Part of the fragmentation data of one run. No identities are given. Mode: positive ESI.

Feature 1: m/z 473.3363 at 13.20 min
172.1163 100
173.1193 14
471.3369 5
286.0364 4
471.3881 3
471.0923 3

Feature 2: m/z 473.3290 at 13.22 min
471.1067 100
172.1155 50
471.3702 12
173.1160 9
288.0284 8
286.0331 7
471.4159 4
302.0432 4
300.0471 4

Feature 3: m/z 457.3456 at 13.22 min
457.3478 100
455.3246 6
455.3690 2
227.2161 2
455.2194 1
292.6857 1
162.9967 1
175.1212 1
315.1181 1
180.1212 1
324.0934 1
315.2090 1
201.1284 1
455.4499 1
282.2967 1

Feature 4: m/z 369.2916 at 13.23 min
324.3234 100
325.3356 31
151.1539 24
233.0595 20
253.2555 20
232.1798 20
158.1077 20

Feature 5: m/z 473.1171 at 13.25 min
172.1162 100
173.1187 8
471.1110 6
174.1082 5
471.3293 4
286.0335 4

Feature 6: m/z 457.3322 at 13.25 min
455.3885 100
455.3305 66
256.2665 54
315.1611 48
167.1048 39
348.2193 36
301.1216 33
206.1143 32
429.2419 32
202.2306 31
320.2485 31
369.2947 31
190.1183 28
317.1842 28
368.1977 27
329.1068 26

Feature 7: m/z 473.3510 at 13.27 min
473.3446 100
172.1160 52
173.1210 7
471.1015 3
174.1114 3
288.0293 2
471.3573 2

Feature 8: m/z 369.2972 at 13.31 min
324.3295 100
369.2972 36
325.3244 21
313.1454 20
324.3692 20
283.2667 18
203.1406 17
184.2365 15
322.1539 13
301.8331 12
323.1441 12
188.9971 12
367.2100 12
268.0810 11

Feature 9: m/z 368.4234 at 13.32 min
368.4241 100
324.3252 16
325.3297 7
366.4012 5
203.1298 3
212.2397 3
160.1224 3
272.1597 3
243.1001 3
283.2679 3
213.1227 3

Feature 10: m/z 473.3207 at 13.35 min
172.1160 100
173.1186 13
174.1112 5
471.3488 4
286.0327 3

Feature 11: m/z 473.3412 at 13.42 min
473.3423 100
172.1159 36
173.1197 7
174.1098 2
288.0291 2
471.3684 2
471.1059 2
286.0358 1

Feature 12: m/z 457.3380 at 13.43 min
455.3353 100
331.1147 54
413.2666 54
455.2119 43
191.0350 40
200.2076 39
288.7115 38
411.9995 38
315.1135 35
455.4326 35

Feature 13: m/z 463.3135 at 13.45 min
172.1175 100
461.3096 94
205.0055 56
219.0246 50
263.0283 28
247.0558 22
229.0425 21
233.0071 21
186.0867 15
233.0387 14
377.1955 14
281.0320 12
230.0480 11
258.0535 10
313.1411 10
161.9552 10
229.0148 9
210.0375 9

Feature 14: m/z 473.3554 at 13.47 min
172.1163 100
173.1189 13
471.1062 5
471.3831 5
174.1147 4
288.0337 3

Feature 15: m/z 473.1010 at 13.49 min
172.1160 100
173.1194 10
471.1009 6
471.3651 5
174.1122 4
471.3451 4
473.0999 4
286.0350 3

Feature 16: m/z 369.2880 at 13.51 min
324.3244 100
369.2904 62
325.3369 40
181.0807 36
172.1300 27
184.1349 22
356.2396 20
324.1716 20
326.3391 17

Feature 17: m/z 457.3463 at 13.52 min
457.3487 100
455.3363 4
345.0991 1
170.0899 1
265.0734 1
227.1998 1
371.2489 1
183.0950 1
196.1155 1
316.2367 1
455.2000 1

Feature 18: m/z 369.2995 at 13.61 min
324.3280 100
158.0986 46
325.3269 36
171.1159 21
234.1266 15
324.1415 15
283.3153 14
152.0333 13
159.1010 13
367.2714 12

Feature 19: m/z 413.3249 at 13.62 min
413.3214 100
264.0808 2
149.0830 2
385.2820 2

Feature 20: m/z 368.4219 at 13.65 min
368.4243 100
324.3254 21
325.3242 10
366.3133 4
283.2533 3
322.3123 3

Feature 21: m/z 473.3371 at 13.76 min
473.3433 100
172.1160 34
471.3589 3
174.1096 3
173.1216 2
471.1166 2
471.4005 1

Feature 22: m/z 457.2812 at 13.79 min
457.2772 100
455.3122 11
455.1941 6
319.2504 6
283.2646 6
167.1022 6
313.1611 6
330.1188 4
178.1207 4

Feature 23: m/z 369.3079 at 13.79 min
324.3245 100
283.2575 25
158.0997 17
325.3255 14
212.1440 10
326.3674 10
324.1968 10

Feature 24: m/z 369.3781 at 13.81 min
324.3266 100
325.3581 12
325.3196 9
158.0921 8
238.0698 7

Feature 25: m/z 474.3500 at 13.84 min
474.3447 100
172.1167 77
173.1194 15
174.1126 14
288.0255 4
471.4023 4
431.1714 3
319.1280 3
174.1708 2

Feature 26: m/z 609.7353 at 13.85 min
607.4295 100
606.4241 32
215.1387 28
318.2589 24
183.0033 23
590.0847 22
542.0057 22
155.0752 21
209.0793 19
438.2712 19
473.3784 19
246.2278 19
388.2413 19
501.0624 18
365.1532 18
436.1584 18
452.2762 17
607.3295 17

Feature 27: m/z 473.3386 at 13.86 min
473.3419 100
471.1023 22
172.1170 12
471.3633 3
173.1148 2
286.0376 2
471.3254 1
300.0521 1
174.1131 1
288.0264 1
296.0217 1

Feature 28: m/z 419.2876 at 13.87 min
417.2767 100
155.0686 12
146.9878 9
293.1378 9
375.2055 8
387.4519 8
174.0906 7
304.2953 7
343.1823 6
373.2415 6
199.1464 6
303.1623 6
242.1128 6
221.0497 5

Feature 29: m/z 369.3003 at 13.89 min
324.3228 100
325.3219 18
158.0977 8
283.3402 7
182.1498 6
283.2689 6
196.1290 5
325.3687 5
352.2818 5
212.1385 5

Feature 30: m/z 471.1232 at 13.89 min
172.1166 100
469.3776 9
173.1152 8
286.0396 4

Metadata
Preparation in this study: Culture on 10% cheese curd agar 3 days, acetonitrile extraction with sonication 1 h, dried, redissolved in methanol; UPLC C18, water/ACN 0.1% formic acid gradient 10-100% B; Bruker compact or Impact II qTOF.
Extract: acetonitrile
Method: Bruker compact qTOF, 90% methanol
Run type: medium control
Medium: 10% cheese curd agar
Title: 20200311 Pseudomonas psychrophila sp JB418 MS2
